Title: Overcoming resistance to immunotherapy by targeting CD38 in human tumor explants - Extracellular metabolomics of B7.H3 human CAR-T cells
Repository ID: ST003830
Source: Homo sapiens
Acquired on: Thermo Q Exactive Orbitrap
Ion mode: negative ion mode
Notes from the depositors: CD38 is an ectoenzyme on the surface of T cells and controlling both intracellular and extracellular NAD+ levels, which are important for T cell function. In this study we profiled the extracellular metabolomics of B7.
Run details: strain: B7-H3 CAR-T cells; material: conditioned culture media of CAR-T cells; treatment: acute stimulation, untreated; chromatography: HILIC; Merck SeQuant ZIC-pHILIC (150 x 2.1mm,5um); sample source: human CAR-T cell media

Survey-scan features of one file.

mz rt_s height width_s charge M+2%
192.001 358 6.4e5 51 - -
336.898 358 4.6e5 18 - -
242.101 358 4.2e5 14 - -
230.052 358 4.1e5 15 - -
333.091 358 4.0e5 32 - -
299.057 358 3.7e5 19 - -
236.008 358 3.2e5 17 - -
351.019 358 2.9e5 14 - -
352.088 358 2.9e5 15 - -
142.087 358 2.7e5 33 - -
372.970 358 2.6e5 19 - -
192.070 358 2.4e5 30 - -
132.867 358 2.3e5 15 - -
206.067 358 2.3e5 16 - -
392.959 358 2.2e5 8 - -
267.073 359 8.0e5 15 - -
130.105 359 5.0e5 8 - -
327.100 359 3.0e5 10 - -
116.071 360 1.6e6 16 - -
348.952 360 1.1e6 19 1 -
287.989 360 1.0e6 21 - -
178.072 360 9.8e5 14 - -
130.047 360 9.8e5 15 - -
194.905 360 9.2e5 26 - -
271.974 360 8.8e5 19 - -
229.082 360 8.6e5 10 - -
219.077 360 5.3e5 38 - -
246.033 360 4.8e5 16 - -
294.993 360 4.1e5 11 - -
266.998 360 2.6e5 13 - -
218.066 360 2.6e5 23 - -
255.014 360 2.2e5 15 - -
306.054 362 2.1e6 19 1 -
262.097 362 1.5e6 13 - -
130.094 362 1.5e6 17 - -
231.049 362 7.3e5 18 - -
89.002 362 7.1e5 26 - -
222.011 362 7.0e5 23 - -
223.008 362 6.0e5 10 - -
275.040 362 6.0e5 44 - -
136.101 362 5.5e5 21 - -
359.079 362 5.0e5 29 - -
176.092 362 4.9e5 9 - -
89.034 362 4.5e5 8 - -
347.027 362 3.6e5 7 - -
376.966 362 3.2e5 9 - -
223.016 362 2.9e5 14 - -
293.033 362 2.9e5 9 - -
116.035 362 2.8e5 28 - -
183.029 362 2.7e5 11 - -
277.056 362 2.7e5 19 - -
314.982 362 2.6e5 22 - -
88.040 362 2.2e5 9 - -
130.091 363 2.5e6 18 - -
275.057 363 6.9e5 23 - -
130.098 363 5.5e5 18 - -
269.050 363 3.8e5 13 - -
161.009 363 3.2e5 33 - -
240.050 363 3.1e5 47 - -
273.061 363 2.2e5 8 - -
367.068 364 4.3e5 14 - -
184.072 364 3.3e5 19 - -
403.068 365 7.9e5 24 - -
187.109 365 5.4e5 23 - -
261.061 365 5.3e5 42 - -
366.071 365 2.9e5 11 - -
189.003 365 2.7e5 21 - -
237.091 366 6.6e5 24 - -
187.026 366 4.2e5 28 - -
186.053 366 4.1e5 14 - -
122.024 366 3.8e5 26 - -
301.019 366 3.0e5 25 - -
365.966 366 2.8e5 22 - -
210.012 366 2.1e5 17 - -
191.019 367 6.0e5 39 - -
226.996 367 4.0e5 16 - -
375.074 367 2.7e5 22 - -
169.014 367 2.2e5 14 - -
130.127 369 4.4e5 7 - -
128.039 370 5.1e5 10 - -
243.031 370 4.3e5 49 - -
274.061 370 2.3e5 20 - -
265.056 370 2.2e5 14 - -
128.029 372 5.8e5 11 - -
148.991 372 3.3e5 29 - -
89.033 373 5.8e5 8 - -
322.008 373 2.5e5 22 - -
306.082 373 2.4e5 18 - -
187.033 374 2.0e6 23 1 -
116.050 374 9.6e5 18 - -
89.001 374 6.1e5 8 - -
89.015 374 5.5e5 22 - -
187.012 374 4.7e5 16 - -
337.041 374 4.4e5 22 - -
187.069 374 3.4e5 52 - -
925.719 374 2.1e5 29 - -
222.016 375 7.6e5 17 - -
186.974 375 6.3e5 28 - -
429.154 375 4.5e5 18 1 -
354.107 377 1.4e6 17 1 -
89.002 377 7.9e5 14 - -
133.031 377 4.9e5 20 - -
100.040 377 4.1e5 25 - -
99.008 377 3.7e5 29 - -
203.092 377 3.0e5 9 - -
225.064 378 1.5e6 21 1 -
322.040 378 6.9e5 20 - -
151.061 378 4.9e5 31 - -
177.040 378 3.6e5 17 - -
285.085 378 3.2e5 18 - -
163.024 378 2.9e5 21 - -
407.172 378 2.4e5 9 - -
313.023 378 2.2e5 15 - -
289.037 379 1.3e6 23 - -
114.024 379 1.2e6 56 - -
302.000 379 9.6e5 24 - -
293.033 379 8.8e5 9 - -
319.077 379 5.7e5 11 - -
261.042 379 5.6e5 48 - -
302.051 380 1.5e6 22 1 -
142.998 380 1.5e6 22 - -
299.068 380 6.7e5 25 - -
205.089 380 3.0e5 11 - -
141.019 380 2.9e5 29 - -
327.996 380 2.9e5 26 - -
149.043 380 2.8e5 20 - -
288.040 380 2.7e5 22 - -
187.052 381 1.7e6 13 - -
187.055 381 6.7e5 15 - -
187.058 381 4.1e5 22 - -
172.018 381 3.7e5 7 - -
142.066 381 3.4e5 18 - -
165.991 381 2.6e5 39 - -
192.998 382 2.0e6 70 - -
201.038 382 8.0e5 8 - -
186.054 382 5.8e5 20 - -
187.111 382 5.1e5 20 - -
89.002 383 6.6e5 13 - -
233.030 383 2.8e5 26 - -
148.047 383 2.6e5 14 - -
211.008 385 5.9e5 48 - -
127.996 385 2.6e5 26 - -
187.059 385 2.5e5 24 - -
158.061 385 2.4e5 16 - -
187.064 385 2.3e5 14 - -
89.027 386 2.3e6 11 1 6
89.047 386 7.0e5 20 - -
257.077 386 5.6e5 18 - -
171.027 386 2.2e5 9 - -
128.040 387 1.1e6 32 - -
323.041 387 8.0e5 15 - -
307.066 387 3.0e5 45 - -
128.074 387 2.7e5 29 - -
128.030 388 9.0e5 13 - -
207.013 388 2.1e5 14 - -
225.024 389 1.1e6 14 - -
349.125 389 3.3e5 16 - -
222.011 389 2.3e5 10 - -
121.050 390 2.6e6 14 - -
128.041 390 4.6e5 29 - -
251.094 390 3.6e5 10 - -
278.124 390 3.0e5 30 - -
174.099 390 2.4e5 18 - -
181.071 391 2.6e6 14 1 -
232.020 391 3.8e5 31 - -
371.120 391 3.0e5 10 - -
190.009 391 2.9e5 37 - -
322.045 391 2.3e5 8 - -
163.006 391 2.2e5 15 - -
147.047 393 5.0e5 15 - -
224.027 393 3.0e5 13 - -
186.975 393 2.9e5 12 - -
303.001 393 2.8e5 15 - -
301.041 393 2.7e5 26 - -
130.092 393 2.3e5 15 - -
128.020 394 2.3e5 8 - -
110.036 394 2.2e5 23 - -
187.108 394 2.2e5 12 - -
128.030 395 7.9e5 17 - -
430.084 395 2.7e5 20 - -
128.051 396 2.3e5 18 - -
280.063 397 4.2e5 23 - -
128.074 397 2.6e5 5 - -
202.119 400 3.9e5 17 - -
89.027 401 9.8e5 10 - -
128.042 401 3.2e5 12 - -
283.068 401 3.1e5 32 - -
234.994 405 2.4e5 29 - -
111.008 406 1.5e6 20 - -
155.001 406 1.4e6 76 - -
236.004 409 2.5e5 29 - -
277.073 409 2.3e5 13 - -
306.057 411 3.7e5 14 - -
153.030 411 2.8e5 17 - -
129.019 412 1.2e6 47 - -
194.905 412 7.2e5 14 - -
90.027 413 1.6e6 6 - -
275.995 415 2.4e5 15 - -
111.008 416 1.9e6 9 - -
146.082 416 8.0e5 16 1 -
231.943 416 2.4e5 14 - -
209.949 417 1.2e6 13 - -
240.901 417 4.9e5 13 - -
339.927 417 4.2e5 23 - -
357.937 417 3.6e5 21 1 -
245.894 417 2.9e5 13 - -
243.899 419 6.6e5 14 - -
382.968 419 2.5e5 14 - -
99.006 420 5.5e5 53 - -
270.101 420 4.1e5 67 - -
254.015 422 1.1e6 37 1 -
297.990 423 3.6e5 20 - -
184.072 423 3.4e5 12 - -
141.017 424 1.2e6 38 - -
201.025 424 1.0e6 19 - -
341.120 424 3.7e5 13 - -
364.037 425 7.7e5 7 - -
365.135 425 3.2e5 6 - -
322.069 425 2.7e5 5 - -
430.084 426 1.8e6 6 - -
320.062 426 1.0e6 6 - -
302.051 426 9.5e5 6 - -
270.046 426 2.9e5 10 - -
228.986 426 2.6e5 10 - -
227.960 427 2.3e6 9 - -
323.061 427 2.3e6 7 - -
324.033 427 1.4e6 7 - -
295.033 427 1.1e6 9 - -
163.024 427 9.0e5 8 - -
188.092 427 8.2e5 9 - -
230.103 427 7.6e5 7 - -
317.044 427 6.3e5 6 - -
408.089 427 5.9e5 6 - -
283.085 427 4.1e5 3 - -
581.108 427 4.0e5 5 - -
91.740 427 2.2e5 9 - -
469.100 429 2.5e6 6 1 -
231.050 429 2.4e6 10 1 -
439.089 429 1.9e6 8 1 -
226.083 429 1.8e6 6 - -
126.020 429 1.4e6 9 - -
210.038 429 1.2e6 8 - -
131.009 429 7.7e5 7 - -
468.103 429 7.2e5 6 - -
83.014 429 7.1e5 7 - -
303.053 429 6.9e5 6 - -
196.061 429 6.8e5 7 - -
251.003 429 6.6e5 7 - -
221.066 429 6.6e5 10 - -
248.077 429 6.5e5 9 - -
327.996 429 5.8e5 8 - -
438.093 429 5.7e5 7 - -
302.000 429 5.7e5 11 - -
307.066 429 5.6e5 10 - -
293.114 429 5.3e5 5 - -
163.061 429 4.6e5 7 - -
156.030 429 4.3e5 7 - -
249.061 429 3.7e5 9 - -
339.123 429 3.1e5 10 - -
82.030 429 3.0e5 7 - -
299.113 429 2.9e5 9 - -
158.082 429 2.7e5 15 - -
176.002 430 2.4e6 7 - -
201.040 430 2.1e6 8 - -
291.035 430 1.7e6 9 1 -
140.986 430 1.1e6 5 - -
210.088 430 1.1e6 7 - -
246.061 430 9.7e5 6 - -
319.047 430 9.1e5 5 - -
247.045 430 6.6e5 6 - -
369.007 430 6.2e5 8 - -
273.061 430 6.1e5 7 - -
292.082 430 6.0e5 9 - -
193.035 430 5.9e5 7 - -
214.035 430 5.9e5 7 - -
73.029 430 5.7e5 8 - -
417.067 430 5.6e5 7 - -
203.019 430 5.6e5 8 - -
198.040 430 5.0e5 7 - -
165.991 430 4.8e5 14 - -
169.087 430 4.6e5 6 - -
172.025 430 4.2e5 10 - -
155.009 430 4.0e5 7 - -
116.035 430 4.0e5 9 - -
235.045 430 3.9e5 7 - -
228.087 430 3.9e5 7 - -
212.017 430 3.8e5 9 - -
152.035 430 3.7e5 10 - -
201.113 430 3.1e5 8 - -
301.040 430 3.0e5 17 - -
391.069 430 2.8e5 6 - -
342.044 430 2.6e5 10 - -
136.040 431 2.4e6 8 - -
365.036 431 2.4e6 8 - -
259.129 431 1.7e6 10 - -
139.998 431 1.4e6 6 - -
335.062 431 1.3e6 11 - -
203.036 431 1.2e6 5 - -
274.056 431 1.2e6 8 - -
329.051 431 9.1e5 7 - -
191.030 431 9.0e5 11 1 -
149.045 431 8.9e5 5 - -
127.004 431 8.8e5 20 - -
330.063 431 7.3e5 8 - -
363.056 431 6.9e5 5 - -
273.042 431 4.9e5 6 - -
173.026 431 4.6e5 7 - -
243.051 431 4.3e5 8 - -
244.046 431 4.3e5 9 - -
114.019 431 4.2e5 14 - -
154.998 431 4.0e5 8 - -
137.035 431 4.0e5 10 - -
183.029 431 2.6e5 6 - -
128.075 432 1.8e6 10 - -
168.077 432 1.4e6 11 - -
257.986 432 1.1e6 8 - -
383.046 432 1.1e6 9 - -
317.051 432 9.1e5 11 - -
116.066 432 8.9e5 8 - -
377.072 432 6.5e5 9 - -
317.018 432 6.2e5 6 - -
231.031 432 4.9e5 6 - -
116.038 432 3.7e5 9 - -
211.024 432 3.4e5 8 - -
178.054 432 3.3e5 6 - -
116.063 432 2.4e5 15 - -
223.045 432 2.2e5 9 - -
180.033 433 1.3e6 8 - -
215.067 433 1.1e6 13 - -
142.998 433 8.5e5 16 - -
331.067 433 8.2e5 11 - -
158.014 433 7.6e5 6 - -
127.998 433 7.4e5 5 - -
290.944 433 3.7e5 5 - -
143.107 433 2.9e5 39 - -
329.067 433 2.2e5 8 - -
146.966 434 1.6e6 7 - -
117.068 434 9.2e5 10 - -
289.056 434 7.3e5 14 - -
98.024 434 5.5e5 81 - -
339.104 434 5.1e5 8 - -
121.082 434 3.3e5 9 - -
89.021 434 2.9e5 8 - -
273.025 434 2.4e5 9 - -
120.069 435 1.1e6 5 - -
283.118 435 9.0e5 15 1 -
205.035 435 5.3e5 11 - -
359.062 435 4.8e5 31 - -
427.133 435 3.7e5 8 - -
157.123 435 3.2e5 85 - -
159.066 437 2.0e6 8 - -
148.043 437 1.4e6 18 - -
254.015 437 1.2e6 13 - -
245.030 437 1.2e6 16 1 -
186.077 437 6.1e5 11 - -
277.024 437 4.1e5 6 - -
190.009 437 3.2e5 11 - -
197.045 437 2.6e5 7 - -
161.009 438 2.5e6 9 - -
214.021 438 1.7e6 8 1 -
170.997 438 1.5e6 10 - -
99.009 438 1.3e6 14 - -
304.067 438 1.3e6 11 - -
302.051 438 6.3e5 9 - -
187.097 438 6.0e5 21 1 -
243.109 438 4.2e5 20 - -
236.004 438 3.2e5 13 - -
241.035 438 2.9e5 24 - -
308.098 438 2.8e5 16 - -
371.094 438 2.2e5 8 - -
229.035 439 1.2e6 10 1 -
319.067 439 1.0e6 14 - -
152.023 439 8.4e5 10 - -
114.051 439 5.4e5 7 - -
108.020 439 5.2e5 8 - -
325.041 439 3.8e5 8 - -
280.068 439 3.5e5 7 1 -
86.025 439 2.5e5 13 - -
369.046 439 2.4e5 9 - -
229.082 439 2.3e5 13 - -
112.051 440 3.6e5 81 - -
173.056 440 3.6e5 11 - -
114.050 440 2.8e5 8 - -
208.059 440 2.4e5 10 - -
135.030 440 2.1e5 14 - -
250.951 440 2.1e5 9 - -
263.040 441 9.2e5 17 - -
113.996 441 4.6e5 10 - -
266.028 441 3.5e5 7 - -
114.023 441 2.4e5 14 - -
115.003 442 2.4e6 9 - -
156.077 442 8.1e5 14 - -
152.995 442 6.7e5 10 - -
215.837 442 6.2e5 10 - -
278.938 442 6.1e5 7 - -
343.053 442 3.3e5 8 - -
145.050 442 3.2e5 9 - -
217.835 442 2.8e5 9 - -
391.088 444 6.1e5 20 - -
203.056 444 4.8e5 14 - -
